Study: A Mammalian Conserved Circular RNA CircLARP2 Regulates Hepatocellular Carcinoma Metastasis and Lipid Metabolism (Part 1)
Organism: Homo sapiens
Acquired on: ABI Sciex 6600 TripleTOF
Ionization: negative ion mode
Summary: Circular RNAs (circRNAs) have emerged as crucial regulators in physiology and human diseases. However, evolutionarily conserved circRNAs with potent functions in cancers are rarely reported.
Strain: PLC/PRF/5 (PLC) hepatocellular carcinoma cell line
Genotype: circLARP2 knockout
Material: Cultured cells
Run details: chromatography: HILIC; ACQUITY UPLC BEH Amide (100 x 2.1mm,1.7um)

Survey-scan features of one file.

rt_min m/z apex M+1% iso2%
5.22 63.849 2.1e3 - -
5.22 299.002 1.1e3 - -
5.23 1003.070 8.6e3 - -
5.23 1096.033 8.3e3 23 -
5.23 1137.045 8.2e3 32 -
5.23 973.033 8.1e3 - -
5.23 712.801 6.7e3 - -
5.23 1014.040 5.7e3 71 -
5.23 794.529 4.2e3 29 -
5.23 850.032 4.1e3 22 -
5.23 891.015 3.9e3 - -
5.23 550.290 3.7e3 - -
5.23 576.002 2.7e3 - -
5.23 801.047 2.0e3 - -
5.23 226.029 1.6e3 - -
5.23 444.988 1.6e3 - -
5.23 1168.063 1.6e3 - -
5.23 411.983 1.6e3 - -
5.23 883.037 1.6e3 - -
5.23 79.404 1.6e3 - -
5.23 1121.487 1.2e3 - -
5.23 1173.997 1.2e3 - -
5.23 1070.710 1.2e3 - -
5.23 883.073 1.2e3 - -
5.24 263.010 8.2e3 - -
5.24 921.040 5.7e3 - -
5.24 1137.542 4.8e3 - -
5.24 987.035 2.9e3 - -
5.24 658.006 2.6e3 - -
5.24 632.050 2.3e3 - -
5.24 973.540 2.3e3 - -
5.24 862.001 1.3e3 - -
5.24 79.595 1.3e3 - -
5.24 144.024 1.2e3 - -
5.25 1085.049 9.8e3 - -
5.25 838.057 9.0e3 - -
5.25 932.029 5.4e3 61 -
5.25 891.033 5.0e3 27 -
5.25 838.543 4.8e3 54 -
5.25 1167.561 4.2e3 - -
